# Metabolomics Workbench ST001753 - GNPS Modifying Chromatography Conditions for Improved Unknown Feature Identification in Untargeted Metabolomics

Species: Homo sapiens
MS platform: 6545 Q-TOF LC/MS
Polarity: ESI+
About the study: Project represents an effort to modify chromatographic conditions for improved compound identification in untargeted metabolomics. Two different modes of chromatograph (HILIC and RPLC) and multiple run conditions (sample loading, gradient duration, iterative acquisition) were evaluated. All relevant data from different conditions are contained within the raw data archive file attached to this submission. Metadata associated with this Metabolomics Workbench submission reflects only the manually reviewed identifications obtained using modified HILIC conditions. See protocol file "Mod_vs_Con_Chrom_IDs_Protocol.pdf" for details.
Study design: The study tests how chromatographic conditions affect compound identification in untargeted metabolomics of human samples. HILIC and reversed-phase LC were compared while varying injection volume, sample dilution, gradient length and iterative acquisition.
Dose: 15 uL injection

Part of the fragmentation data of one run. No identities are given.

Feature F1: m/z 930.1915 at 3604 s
strong (>30%): 293.097 638.099
medium (5-30%): 294.100 160.057
weak (<5%): 639.098 635.414

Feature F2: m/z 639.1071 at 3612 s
strong (>30%): 347.017 293.099
medium (5-30%): 294.102 348.024 160.055 295.102
weak (<5%): 177.104 295.138 348.188 347.273 303.027 347.220

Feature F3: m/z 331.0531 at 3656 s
strong (>30%): 331.049 119.084 98.985 160.060 40.962 151.110 99.079 227.182 140.002
medium (5-30%): 312.318 312.974 211.146 75.045 193.061 314.337 58.073 259.141 99.013
weak (<5%): 45.045 160.108 99.118 119.147

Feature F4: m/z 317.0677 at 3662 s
strong (>30%): 271.050
medium (5-30%): 213.044 243.056 272.055 227.061 299.046
weak (<5%): 45.045 274.273 71.084 183.042 256.255 183.070

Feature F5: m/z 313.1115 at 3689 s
strong (>30%): 313.113
medium (5-30%): 255.102 182.039 181.058 195.072 256.085 72.082 129.137 224.122 136.036 210.088 269.119 272.144 120.078 224.104
weak (<5%): 156.073 130.048 205.221 137.102 184.066 252.088 254.094 209.090 223.111 238.075 154.063 280.112 223.072

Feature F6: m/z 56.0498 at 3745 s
strong (>30%): 41.027 56.050
medium (5-30%): 54.034 40.018

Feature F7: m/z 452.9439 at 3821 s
strong (>30%): 452.944
medium (5-30%): 366.943 324.928
weak (<5%): 337.913 367.952 438.940 334.918 45.035 400.943 364.932 322.952 408.941 410.929 399.169 407.948 409.947 252.936 369.930 209.918 444.749 264.140 84.078 424.942 384.958 325.907 422.942 150.950 344.815

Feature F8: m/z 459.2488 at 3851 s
strong (>30%): 45.045
medium (5-30%): 135.078 117.054 416.217 280.124 83.048 46.040 265.134 211.096 115.060 286.839 347.171
weak (<5%): 207.091 161.132

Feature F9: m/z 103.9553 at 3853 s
strong (>30%): 72.082 45.033

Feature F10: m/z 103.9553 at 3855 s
strong (>30%): 45.034 60.080 72.082
weak (<5%): 45.057

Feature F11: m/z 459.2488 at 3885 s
strong (>30%): 45.045
medium (5-30%): 200.038 263.127 119.085 89.060 441.803
weak (<5%): 139.109 71.086 181.044 278.952

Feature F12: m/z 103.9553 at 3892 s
strong (>30%): 72.080 60.082
medium (5-30%): 77.013

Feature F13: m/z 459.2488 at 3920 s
strong (>30%): 45.045
medium (5-30%): 278.814 100.112 413.739 415.205 129.059 413.931
weak (<5%): 282.135 417.998 344.873 371.193 255.865

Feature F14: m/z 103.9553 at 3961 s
strong (>30%): 58.065 60.080 45.033 72.081

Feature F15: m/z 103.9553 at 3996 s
strong (>30%): 58.067 75.949

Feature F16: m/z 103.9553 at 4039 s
strong (>30%): 77.039 72.082
medium (5-30%): 60.079 77.070

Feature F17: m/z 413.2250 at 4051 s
strong (>30%): 175.116 413.227 164.116 295.149
medium (5-30%): 70.067 248.149 257.125 129.055 123.039 129.067 101.113 363.088 323.872 362.137 195.086 126.089
weak (<5%): 164.153 122.075 175.173 315.194

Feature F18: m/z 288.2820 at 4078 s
strong (>30%): 116.068 106.086 163.086 70.071 166.874 232.017 90.976 71.084 125.986 57.071 130.084
medium (5-30%): 247.141 203.153 232.076
weak (<5%): 106.124

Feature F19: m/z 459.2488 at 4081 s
strong (>30%): 45.045 119.084
medium (5-30%): 89.058 271.147 120.087 133.064 418.918 239.148
weak (<5%): 415.210 415.833 211.128 285.098 441.285 281.136 304.045 233.036

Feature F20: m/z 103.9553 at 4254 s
strong (>30%): 58.066 76.005 60.080

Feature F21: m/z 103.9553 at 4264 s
strong (>30%): 72.081 45.033
medium (5-30%): 45.057
weak (<5%): 60.543

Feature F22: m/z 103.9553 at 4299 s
strong (>30%): 72.081 58.065 60.081 73.084

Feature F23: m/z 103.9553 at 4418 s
strong (>30%): 60.081 45.057
medium (5-30%): 79.377

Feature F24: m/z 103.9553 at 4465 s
strong (>30%): 72.081 44.050 60.081
medium (5-30%): 72.101

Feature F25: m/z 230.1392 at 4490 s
strong (>30%): 230.141
medium (5-30%): 42.036 174.099 149.080 83.051
weak (<5%): 82.064 57.070 212.234 149.108 42.062

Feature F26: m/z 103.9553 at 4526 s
strong (>30%): 102.032 77.013 72.081 60.083
medium (5-30%): 102.059 77.041

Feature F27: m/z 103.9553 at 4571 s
strong (>30%): 72.081 45.034 60.081
weak (<5%): 45.059

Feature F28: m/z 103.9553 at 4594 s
strong (>30%): 72.080 58.067
weak (<5%): 58.098

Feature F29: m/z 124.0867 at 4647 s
strong (>30%): 42.034 124.088 83.059
medium (5-30%): 53.039

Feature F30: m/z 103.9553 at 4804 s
strong (>30%): 72.081 60.080 77.014
medium (5-30%): 58.066

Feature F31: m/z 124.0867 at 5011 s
strong (>30%): 42.035 124.085 83.060 107.061
medium (5-30%): 96.044
weak (<5%): 91.053 42.060

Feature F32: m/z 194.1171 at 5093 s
strong (>30%): 135.041 107.048 58.065
medium (5-30%): 136.051 79.053 90.047
weak (<5%): 152.901 135.077

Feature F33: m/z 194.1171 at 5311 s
strong (>30%): 135.045 107.049 194.119
medium (5-30%): 60.079 134.892 58.064
weak (<5%): 107.091

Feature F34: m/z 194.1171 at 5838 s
strong (>30%): 135.043 58.066 194.115 107.048 59.073

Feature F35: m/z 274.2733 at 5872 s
strong (>30%): 274.271
medium (5-30%): 45.035 256.260 43.055 57.072 232.149
weak (<5%): 215.173 45.064

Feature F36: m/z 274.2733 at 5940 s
strong (>30%): 274.272
medium (5-30%): 70.065 256.256 71.083 88.072 106.085 153.089
weak (<5%): 84.960 62.060

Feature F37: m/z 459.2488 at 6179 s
strong (>30%): 45.045
medium (5-30%): 97.063 119.086 281.133 222.138 185.067 135.082 439.156 418.858
weak (<5%): 403.242 328.813 222.192 45.071

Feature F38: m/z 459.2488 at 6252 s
strong (>30%): 45.045
medium (5-30%): 119.083 55.054 135.080 347.171
weak (<5%): 459.247 197.077 74.096

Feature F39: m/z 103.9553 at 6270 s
strong (>30%): 78.042

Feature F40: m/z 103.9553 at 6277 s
strong (>30%): 58.064 60.080 45.034 44.050

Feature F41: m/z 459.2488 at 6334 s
strong (>30%): 45.045
medium (5-30%): 89.060 151.072 133.084 208.140 251.120 385.173 226.180 347.178 112.046 210.119 405.349 83.912
weak (<5%): 255.111 64.976 45.069 119.892

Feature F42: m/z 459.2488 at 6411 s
strong (>30%): 45.045
medium (5-30%): 147.012 81.033 387.126 416.733
weak (<5%): 213.200 347.163 209.075 348.168 133.096 177.111 376.818 45.072 43.017

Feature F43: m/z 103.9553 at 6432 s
strong (>30%): 45.034

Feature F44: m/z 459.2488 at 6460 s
strong (>30%): 45.045
medium (5-30%): 135.079 163.147 129.055 291.155 281.133 123.034 299.235 133.084 119.083 214.143 376.825
weak (<5%): 343.130 235.148 442.128 45.067 205.104 326.179 416.208

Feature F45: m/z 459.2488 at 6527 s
strong (>30%): 45.045 119.085
medium (5-30%): 70.041 281.137 440.107 74.098 443.174 173.141 415.365
weak (<5%): 137.055 80.947 135.081 219.170 166.097 55.016 64.979

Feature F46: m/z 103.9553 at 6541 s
strong (>30%): 60.080 45.035
weak (<5%): 59.072

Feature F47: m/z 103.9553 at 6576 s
strong (>30%): 45.034 60.082
medium (5-30%): 62.931

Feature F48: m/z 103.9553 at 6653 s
strong (>30%): 60.081
medium (5-30%): 45.034
weak (<5%): 42.193 57.140

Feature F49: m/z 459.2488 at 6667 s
strong (>30%): 45.045 119.084
medium (5-30%): 135.081 43.018 85.026 376.828
weak (<5%): 459.255 122.051 415.210 204.052 255.960 383.281 131.070

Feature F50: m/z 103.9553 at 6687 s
strong (>30%): 58.065 59.073 78.033 60.081

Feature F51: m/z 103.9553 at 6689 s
strong (>30%): 62.929 45.034 60.080
medium (5-30%): 45.057
